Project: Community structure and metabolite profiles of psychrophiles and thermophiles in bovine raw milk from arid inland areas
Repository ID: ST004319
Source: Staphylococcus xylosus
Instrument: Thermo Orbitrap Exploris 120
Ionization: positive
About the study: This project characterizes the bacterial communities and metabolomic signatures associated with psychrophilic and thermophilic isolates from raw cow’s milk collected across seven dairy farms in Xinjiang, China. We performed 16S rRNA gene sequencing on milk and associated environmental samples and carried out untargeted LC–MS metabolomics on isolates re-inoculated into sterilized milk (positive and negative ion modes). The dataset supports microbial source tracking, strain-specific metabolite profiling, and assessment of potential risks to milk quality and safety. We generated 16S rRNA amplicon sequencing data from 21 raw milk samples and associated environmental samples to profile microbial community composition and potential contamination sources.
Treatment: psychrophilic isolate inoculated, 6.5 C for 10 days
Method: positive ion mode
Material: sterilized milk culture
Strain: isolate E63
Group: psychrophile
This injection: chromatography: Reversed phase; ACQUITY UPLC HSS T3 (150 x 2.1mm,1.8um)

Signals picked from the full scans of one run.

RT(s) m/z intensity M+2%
313 391.835 1.3e5 -
313 263.685 5.0e4 -
313 801.685 4.9e4 -
314 254.248 1.0e5 -
314 149.956 7.2e4 -
314 220.112 6.9e4 -
314 112.520 6.1e4 -
314 283.275 5.2e4 -
314 651.209 4.5e4 -
314 354.266 1.0e5 -
314 306.292 8.3e4 -
314 235.133 9.5e4 -
314 307.097 7.2e4 -
314 291.108 6.3e4 -
314 241.134 5.0e4 -
314 313.090 2.3e5 -
314 290.191 4.9e4 -
315 954.545 4.8e4 -
315 213.146 1.4e5 -
315 167.999 8.3e4 -
315 108.023 6.3e4 -
315 471.318 3.0e5 -
315 240.233 2.8e5 -
315 176.047 1.2e5 -
315 303.273 9.0e4 -
315 315.431 8.6e4 -
315 423.290 6.0e4 -
316 200.238 4.0e5 -
316 591.426 1.4e5 -
316 354.298 7.2e4 -
316 114.017 5.8e4 -
316 787.669 5.5e4 -
316 123.092 5.1e4 -
316 132.531 1.0e5 -
316 109.522 9.4e4 -
316 231.138 8.4e4 -
316 339.345 8.0e4 -
316 651.008 7.7e4 -
316 110.518 4.6e4 -
316 112.520 1.4e5 -
316 365.278 1.4e5 -
316 428.338 7.6e4 -
316 394.288 6.7e4 -
316 155.975 5.7e4 -
316 265.179 5.6e4 -
316 583.558 5.3e4 -
316 718.538 5.1e4 -
316 255.232 4.3e4 -
316 224.107 3.7e5 -
316 258.243 1.4e5 -
316 163.076 9.4e4 -
316 331.191 8.8e4 -
316 100.513 7.1e4 -
316 430.653 6.7e4 -
316 123.964 5.2e4 -
316 273.168 5.0e4 -
316 239.127 4.7e4 -
316 283.176 4.3e4 -
317 172.170 1.1e5 -
317 332.297 9.6e4 -
317 300.175 7.6e4 -
317 684.651 6.7e4 -
317 313.179 5.2e4 -
317 522.356 5.1e4 -
317 143.959 4.7e4 -
317 576.507 4.4e4 -
317 279.232 4.3e4 -
317 261.110 3.3e5 -
317 574.360 8.9e4 -
317 292.206 5.7e4 -
317 180.990 4.7e4 -
317 540.219 1.9e5 -
317 225.111 8.2e4 -
317 847.500 6.3e4 -
317 334.480 5.7e4 -
318 126.972 8.8e4 -
318 247.178 7.4e4 -
318 664.458 5.4e4 -
318 130.533 5.3e4 -
318 234.128 4.9e4 -
318 352.124 4.5e4 -
318 562.201 7.8e4 -
318 954.544 6.8e4 -
318 293.173 6.1e4 -
318 210.186 4.1e5 -
318 313.090 1.6e5 -
318 225.197 5.8e4 -
318 504.390 5.6e4 -
318 465.262 4.4e4 -
318 207.175 1.3e5 -
318 178.991 9.3e4 -
318 339.374 8.7e4 -
318 347.092 6.8e4 -
319 110.522 2.9e5 -
319 395.368 1.2e5 -
319 193.122 6.2e4 -
319 178.123 4.6e4 -
319 537.166 4.6e4 -
319 339.326 2.0e5 -
319 323.744 7.4e4 -
319 180.038 7.0e4 -
319 323.493 1.1e5 -
319 312.175 6.0e4 -
319 834.520 5.7e4 -
319 302.190 5.5e4 -
319 102.091 5.2e4 -
319 759.221 5.0e4 -
320 583.559 1.8e5 -
320 267.061 1.2e5 -
320 270.280 1.2e5 -
320 167.107 1.1e5 -
320 313.238 8.4e4 -
320 282.222 8.1e4 -
320 321.277 5.7e4 -
320 134.973 5.3e4 -
320 129.066 4.4e4 -
320 202.123 1.5e5 -
320 152.995 5.8e4 -
320 258.279 3.8e5 -
320 354.299 3.1e5 -
320 195.994 2.1e5 -
320 496.341 8.5e4 -
320 128.071 7.8e4 -
320 165.983 5.3e4 -
320 195.065 4.9e4 -
321 323.242 1.7e5 -
321 202.181 1.0e5 -
321 242.285 8.9e4 -
321 756.554 7.9e4 -
321 335.085 6.7e4 -
321 133.101 6.6e4 -
321 119.090 4.8e4 -
321 137.046 4.5e4 -
321 350.936 1.7e5 -
321 268.189 1.5e5 -
321 301.031 9.5e4 -
321 465.261 5.3e4 -
321 229.180 4.4e5 -
321 260.004 2.0e5 -
321 158.154 1.1e5 -
321 223.170 1.0e5 -
321 439.298 8.1e4 -
321 369.600 7.2e4 -
321 471.453 5.5e4 -
321 237.149 5.3e4 -
321 110.023 5.3e4 -
321 151.148 4.8e4 -
321 415.172 1.4e5 -
321 328.121 9.4e4 -
321 295.227 9.0e4 -
321 182.588 8.1e4 -
321 215.126 7.5e4 -
321 143.959 6.9e4 -
321 172.170 4.8e4 -
321 137.096 4.8e4 -
322 200.147 1.2e5 -
322 351.271 1.2e5 -
322 119.086 4.9e4 -
322 267.195 4.9e4 -
322 109.101 1.6e5 -
322 286.201 1.1e5 -
322 266.152 8.5e4 -
322 245.175 6.5e4 -
322 184.486 6.2e4 -
322 183.175 5.8e4 -
322 394.037 4.9e4 -
322 368.281 4.6e4 -
322 200.201 4.3e4 -
322 443.234 4.2e5 -
322 135.081 3.3e5 -
322 336.930 2.8e5 -
322 107.049 2.4e5 -
322 273.254 1.7e5 -
322 151.076 8.8e4 -
322 340.121 8.7e4 -
322 184.076 7.2e4 -
322 314.191 5.3e4 -
322 292.103 4.5e4 -
322 291.195 4.4e4 -
323 313.199 7.4e4 -
323 283.264 4.9e4 -
323 477.367 4.7e4 -
323 387.322 9.6e4 -
323 469.180 7.5e4 -
323 227.126 6.9e4 -
323 123.081 4.3e4 -
323 220.076 1.1e5 -
323 369.934 8.9e4 -
323 337.264 6.7e4 -
323 111.969 6.2e4 -
323 503.888 3.6e5 -
323 362.327 1.5e5 -
323 208.134 4.4e4 -
324 272.259 2.6e5 -
324 237.149 5.8e4 -
324 254.212 2.0e5 -
324 195.102 1.5e5 -
324 268.264 1.2e5 -
324 248.144 7.0e4 -
324 424.122 6.2e4 -
